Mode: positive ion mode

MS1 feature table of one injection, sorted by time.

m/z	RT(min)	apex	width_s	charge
571.468	14.87	2.0e1	5	-
449.257	14.87	1.3e1	7	-
539.534	14.87	1.2e1	3	-
647.603	14.87	1.1e1	3	-
125.972	14.87	9.1e0	2	-
564.537	14.87	2.3e1	4	-
524.521	14.87	2.1e1	6	-
685.124	14.87	1.4e1	5	-
102.095	14.87	7.1e0	4	-
145.952	14.88	3.6e1	8	-
580.562	14.88	2.5e1	8	-
510.485	14.89	3.1e1	3	-
137.960	14.89	8.1e0	4	-
271.090	14.90	2.5e1	3	-
498.498	14.90	2.3e1	13	-
579.558	14.90	2.0e1	6	-
442.442	14.90	1.5e1	4	-
182.189	14.90	1.1e1	9	-
102.130	14.90	7.1e0	3	-
602.555	14.91	2.2e1	9	-
646.615	14.91	2.1e1	6	-
286.900	14.91	2.0e1	8	-
600.528	14.91	1.8e1	4	-
927.236	14.91	1.0e1	5	-
115.964	14.92	3.6e1	7	-
223.991	14.92	3.3e1	6	-
632.608	14.92	2.5e1	11	-
541.176	14.93	3.0e1	8	-
562.529	14.93	2.6e1	17	-
618.591	14.93	2.4e1	3	-
554.567	14.93	1.7e1	6	-
635.619	14.93	1.3e1	5	-
577.545	14.93	1.3e1	2	-
114.012	14.93	1.3e1	9	-
578.197	14.93	1.1e1	5	-
161.969	14.93	1.0e1	4	-
245.878	14.93	4.2e1	8	-
606.591	14.93	2.6e1	3	-
113.520	14.93	1.4e1	3	-
494.462	14.94	2.6e1	7	-
530.467	14.94	1.4e1	8	-
483.262	14.94	1.3e1	5	-
672.638	14.94	1.2e1	6	-
101.072	14.95	3.6e1	10	-
524.512	14.95	3.5e1	5	-
508.482	14.95	3.4e1	6	-
592.572	14.95	3.0e1	8	-
466.430	14.95	1.8e1	7	-
160.980	14.95	1.3e1	4	-
215.895	14.95	8.1e0	5	-
538.524	14.96	3.2e1	6	-
582.586	14.96	2.5e1	3	-
482.468	14.96	2.4e1	7	-
523.484	14.96	1.9e1	3	-
584.499	14.96	1.3e1	8	-
183.964	14.96	1.2e1	5	-
284.911	14.98	4.2e1	10	-
448.248	14.98	2.3e1	3	-
660.626	14.98	1.5e1	4	-
620.596	14.98	3.4e1	14	-
506.464	14.98	2.7e1	7	-
590.557	14.98	2.6e1	6	-
453.785	14.98	2.4e1	4	-
610.609	14.98	2.1e1	3	-
565.552	14.98	1.6e1	6	-
493.452	14.98	1.2e1	5	-
102.127	14.98	9.1e0	6	-
492.455	14.99	1.9e1	6	-
715.209	14.99	1.0e1	4	-
142.989	15.00	4.5e1	12	-
636.631	15.00	2.9e1	7	-
596.599	15.00	2.5e1	4	1
618.574	15.00	2.3e1	4	-
534.501	15.00	2.3e1	4	-
537.513	15.00	2.1e1	4	-
525.497	15.00	1.5e1	5	-
617.556	15.00	1.3e1	4	-
927.215	15.00	1.1e1	5	-
313.272	15.01	5.3e1	4	-
624.630	15.01	1.9e1	4	-
112.967	15.01	1.1e1	9	-
490.417	15.01	1.0e1	5	-
522.504	15.02	4.1e1	5	-
526.528	15.02	4.0e1	9	-
512.505	15.02	3.1e1	4	-
286.905	15.02	2.5e1	3	-
614.545	15.02	1.6e1	4	-
636.643	15.03	2.8e1	5	-
117.959	15.03	2.4e1	6	-
518.474	15.03	2.1e1	7	-
511.495	15.03	1.6e1	7	-
494.800	15.03	1.5e1	3	-
615.565	15.03	1.0e1	6	-
468.432	15.04	3.0e1	7	-
103.955	15.04	2.2e1	2	-
336.319	15.04	1.7e1	5	-
635.613	15.04	1.6e1	5	-
454.425	15.04	1.1e1	5	-
594.594	15.04	3.4e1	10	-
588.542	15.04	2.3e1	7	-
113.964	15.04	2.2e1	10	-
589.541	15.04	2.1e1	6	-
621.601	15.04	2.0e1	5	-
156.995	15.04	1.8e1	4	-
579.565	15.04	1.6e1	5	-
172.984	15.04	1.2e1	7	-
178.994	15.04	1.2e1	6	-
284.907	15.05	4.6e1	7	-
510.492	15.05	3.6e1	12	-
480.440	15.05	3.2e1	4	-
648.636	15.05	2.9e1	6	-
114.016	15.05	2.8e1	9	-
678.687	15.05	2.2e1	7	-
690.678	15.05	1.9e1	4	-
124.968	15.05	1.6e1	5	-
533.490	15.05	1.2e1	3	-
186.980	15.06	5.5e1	13	-
138.976	15.06	3.4e1	9	-
494.470	15.06	3.0e1	10	-
568.563	15.06	3.0e1	7	-
146.979	15.06	2.1e1	10	-
504.454	15.06	1.7e1	5	-
603.575	15.06	1.5e1	5	-
413.332	15.06	1.3e1	4	-
102.507	15.06	1.1e1	9	-
552.545	15.07	3.6e1	10	-
550.529	15.07	3.5e1	12	-
622.618	15.07	3.2e1	9	-
610.617	15.07	2.9e1	6	-
110.018	15.07	2.7e1	27	-
633.589	15.07	1.8e1	11	-
338.345	15.07	1.3e1	4	-
245.876	15.08	5.9e1	6	-
554.563	15.08	4.1e1	4	-
534.487	15.08	3.8e1	5	-
302.973	15.08	2.2e1	7	-
600.533	15.08	1.8e1	8	-
625.628	15.08	1.4e1	5	-
453.399	15.08	1.1e1	4	-
476.424	15.08	1.0e1	6	-
224.989	15.08	9.1e0	4	-
578.559	15.09	3.8e1	3	-
506.467	15.09	2.8e1	8	-
593.578	15.09	2.1e1	5	-
571.472	15.09	1.9e1	3	-
158.985	15.09	1.4e1	5	-
540.541	15.09	3.5e1	10	-
604.579	15.09	3.4e1	11	-
650.638	15.09	2.4e1	3	-
603.539	15.09	1.8e1	5	-
158.962	15.09	1.7e1	4	-
927.234	15.09	1.6e1	6	-
145.957	15.10	6.3e1	7	-
144.981	15.10	5.1e1	13	-
595.605	15.10	2.4e1	3	-
605.572	15.10	1.8e1	2	-
452.404	15.10	1.4e1	5	-
165.991	15.11	5.1e1	16	-
594.585	15.11	3.8e1	7	-
566.550	15.11	3.5e1	5	-
634.621	15.11	2.9e1	5	-
286.904	15.11	2.2e1	3	-
645.605	15.11	1.7e1	5	-
223.986	15.12	4.5e1	16	-
564.549	15.12	3.8e1	3	-
522.492	15.12	3.6e1	7	-
648.628	15.12	3.4e1	8	-
666.662	15.12	2.2e1	2	-
607.594	15.12	2.0e1	5	-
572.502	15.12	1.9e1	4	-
215.894	15.12	1.4e1	4	-
608.609	15.13	4.2e1	8	-
537.520	15.13	2.6e1	7	-
521.494	15.13	2.1e1	3	-
338.333	15.13	2.0e1	5	-
509.500	15.13	1.9e1	3	-
507.467	15.13	1.4e1	9	-
534.499	15.14	2.9e1	8	-
102.505	15.14	1.6e1	6	-
124.960	15.14	1.1e1	4	-
125.967	15.14	1.0e1	5	-
101.507	15.15	4.8e1	24	-
620.602	15.15	3.6e1	5	-
142.992	15.15	3.4e1	5	-
313.904	15.15	1.8e1	4	-
142.989	15.15	4.6e1	25	-
241.887	15.15	2.3e1	5	-
586.533	15.15	2.2e1	5	-
677.671	15.15	1.6e1	3	-
627.570	15.15	1.3e1	5	-
224.995	15.15	1.1e1	4	-
538.527	15.16	5.0e1	3	-
591.551	15.16	2.5e1	6	-
483.473	15.16	1.5e1	5	-
516.447	15.16	1.3e1	3	-
554.425	15.16	1.2e1	6	-
592.576	15.17	4.7e1	3	1
314.278	15.17	3.7e1	9	-
602.554	15.17	3.4e1	6	-
610.607	15.17	3.1e1	6	-
484.477	15.17	2.8e1	9	-
146.982	15.17	2.6e1	4	-
447.250	15.17	2.2e1	4	-
526.522	15.18	3.2e1	5	-
617.589	15.18	1.4e1	4	-
928.261	15.18	9.7e0	3	-
566.561	15.19	4.0e1	4	1
508.270	15.19	2.1e1	10	-
113.965	15.19	1.8e1	10	-
661.630	15.19	1.5e1	8	-
399.297	15.19	1.4e1	4	-
618.592	15.20	4.0e1	5	-
467.276	15.20	3.4e1	5	-
485.279	15.20	2.4e1	4	-
542.213	15.20	1.9e1	6	-
679.691	15.20	1.4e1	6	-
429.306	15.20	1.4e1	4	-
704.699	15.20	1.3e1	8	-
522.502	15.20	4.3e1	6	-
496.480	15.20	3.6e1	5	-
520.489	15.20	3.0e1	6	-
662.655	15.20	2.7e1	6	-
660.636	15.20	2.5e1	3	-
544.200	15.20	9.1e0	6	-
632.605	15.21	3.5e1	15	-
624.629	15.21	3.1e1	3	-
621.624	15.21	2.4e1	3	-
533.489	15.21	1.8e1	4	-
570.596	15.21	1.8e1	5	-
525.513	15.21	1.6e1	4	-
673.617	15.21	1.2e1	5	-
102.509	15.21	1.2e1	7	-
549.502	15.22	2.4e1	5	-
672.646	15.22	2.3e1	5	-
504.446	15.22	1.8e1	16	-
111.278	15.22	1.3e1	17	-
548.515	15.23	4.3e1	15	-
494.463	15.23	3.4e1	6	-
676.665	15.23	2.0e1	3	-
521.477	15.23	1.9e1	7	-
611.617	15.23	1.8e1	4	-
113.519	15.23	1.7e1	15	-
645.620	15.23	1.3e1	5	-
672.625	15.24	2.4e1	5	-
136.023	15.24	1.3e1	10	-
186.979	15.25	5.9e1	12	-
590.558	15.25	4.5e1	13	-
223.989	15.25	4.4e1	4	-
540.545	15.25	3.9e1	7	-
715.190	15.25	2.0e1	9	-
313.900	15.25	2.0e1	5	-
424.368	15.25	1.2e1	3	-
580.210	15.25	1.2e1	4	-
582.583	15.26	3.7e1	5	-
618.584	15.26	3.4e1	3	-
601.548	15.26	2.1e1	4	-
678.690	15.26	2.0e1	4	-
103.954	15.26	1.8e1	7	-
145.958	15.26	5.9e1	16	-
600.556	15.26	2.7e1	5	-
674.649	15.26	2.7e1	7	-
659.627	15.26	2.3e1	4	-
215.891	15.26	1.3e1	7	-
536.510	15.27	5.1e1	8	-
165.992	15.27	4.8e1	3	-
532.487	15.27	3.2e1	14	-
508.281	15.27	2.6e1	4	-
100.962	15.27	2.2e1	3	-
631.587	15.27	2.0e1	6	-
635.619	15.27	1.9e1	4	-
675.632	15.27	1.6e1	4	-
665.658	15.27	1.3e1	4	-
520.478	15.28	4.1e1	25	-
534.494	15.28	4.1e1	10	-
138.980	15.28	3.6e1	9	-
547.494	15.28	1.7e1	6	-
167.987	15.28	1.6e1	5	-
700.660	15.28	1.4e1	4	-
562.535	15.29	5.3e1	8	-
606.588	15.29	4.6e1	3	-
508.483	15.29	3.6e1	9	-
509.474	15.29	1.9e1	4	-
466.435	15.29	1.7e1	10	-
505.259	15.29	1.3e1	3	-
149.020	15.29	7.7e0	3	-
453.782	15.30	3.2e1	20	-
338.334	15.30	2.7e1	6	-
482.470	15.30	2.7e1	7	-
579.557	15.30	2.3e1	3	-
706.709	15.30	1.4e1	6	-
223.988	15.31	5.0e1	4	-
576.539	15.31	4.3e1	5	-
512.506	15.31	4.3e1	7	-
568.575	15.31	3.6e1	12	-
628.562	15.31	3.1e1	5	-
523.498	15.31	2.4e1	9	-
511.501	15.31	2.4e1	5	-
688.665	15.31	2.3e1	4	-
554.449	15.31	9.2e0	5	-
582.209	15.31	6.1e1	4	-
115.965	15.31	6.0e1	17	-
594.586	15.31	5.0e1	5	-
165.989	15.31	3.7e1	9	-
607.588	15.31	3.2e1	5	-
672.638	15.31	2.3e1	5	-
156.993	15.31	1.9e1	5	-
102.129	15.31	1.8e1	5	-
599.619	15.31	1.5e1	6	-
730.736	15.31	1.1e1	6	-
486.289	15.31	9.1e0	4	-
559.129	15.32	5.7e1	2	-
526.524	15.32	5.1e1	8	-
568.188	15.32	3.9e1	3	-
616.577	15.32	3.6e1	5	-
678.675	15.32	3.2e1	4	-
467.272	15.32	2.7e1	7	-
101.966	15.32	2.1e1	6	-
715.175	15.32	1.9e1	5	-
245.881	15.33	5.1e1	5	-
623.637	15.33	1.9e1	4	-
645.596	15.33	1.9e1	4	-
573.513	15.33	1.7e1	10	-
284.916	15.34	4.2e1	4	-
540.558	15.34	3.9e1	3	-
616.563	15.34	2.9e1	5	-
569.583	15.34	2.8e1	4	-
484.485	15.34	2.7e1	7	-
256.915	15.34	2.6e1	7	-
137.962	15.34	1.1e1	4	-
536.520	15.35	5.1e1	5	-
588.546	15.35	3.5e1	6	-
496.481	15.35	3.3e1	4	-
481.309	15.35	2.8e1	3	-
635.608	15.35	2.6e1	6	-
103.959	15.35	1.9e1	10	-
682.626	15.35	1.5e1	6	-
114.014	15.36	3.8e1	14	-
591.553	15.36	3.4e1	3	-
138.979	15.36	3.3e1	16	-
485.290	15.36	2.2e1	5	-
572.487	15.36	3.6e1	4	-
314.271	15.36	3.0e1	4	-
508.263	15.36	2.9e1	5	-
633.609	15.36	2.8e1	13	-
100.959	15.36	2.5e1	12	-
661.628	15.36	2.2e1	3	-
113.963	15.36	1.5e1	11	-
612.621	15.36	1.5e1	3	-
620.594	15.37	3.9e1	4	-
658.609	15.37	3.1e1	5	-
535.502	15.37	2.8e1	7	-
549.513	15.37	2.8e1	6	-
584.596	15.37	1.9e1	4	-
613.654	15.37	9.2e0	4	-
554.557	15.38	4.7e1	8	-
508.489	15.38	4.1e1	3	-
113.514	15.38	1.9e1	8	-
652.674	15.38	1.9e1	3	-
500.510	15.38	1.4e1	14	-
562.534	15.39	5.1e1	5	-
634.623	15.39	4.8e1	5	-
646.612	15.39	3.9e1	4	-
101.009	15.39	3.8e1	31	-
674.658	15.39	3.5e1	7	-
546.493	15.39	2.6e1	6	-
525.518	15.39	2.4e1	4	-
468.457	15.39	1.9e1	6	-
124.964	15.39	1.6e1	11	-
655.608	15.39	1.1e1	5	-
440.409	15.39	1.1e1	4	-
429.296	15.39	1.1e1	4	-
582.581	15.40	4.6e1	4	-
506.456	15.40	2.6e1	4	-
715.186	15.40	1.8e1	9	-
313.904	15.40	1.8e1	4	-
691.683	15.40	1.4e1	4	-
576.535	15.41	5.7e1	7	-
622.620	15.41	5.4e1	15	-
534.493	15.41	4.8e1	11	-
674.642	15.41	2.7e1	5	-
480.443	15.41	2.6e1	4	-
615.561	15.41	1.7e1	5	-
629.558	15.41	1.7e1	4	-
639.603	15.41	1.4e1	5	-
185.982	15.41	1.2e1	7	-
660.640	15.42	3.3e1	4	-
544.468	15.42	2.4e1	4	-
511.504	15.42	1.9e1	7	-
570.604	15.42	1.3e1	5	-
408.353	15.42	1.2e1	5	-
605.567	15.42	3.1e1	6	-
561.509	15.42	2.6e1	9	-
716.199	15.42	1.8e1	6	-
611.639	15.42	1.8e1	5	-
711.651	15.42	1.6e1	2	-
101.963	15.42	1.5e1	6	-
109.517	15.42	1.0e1	5	-
522.506	15.43	5.0e1	4	-
498.496	15.43	3.3e1	15	-
575.530	15.43	3.0e1	6	-
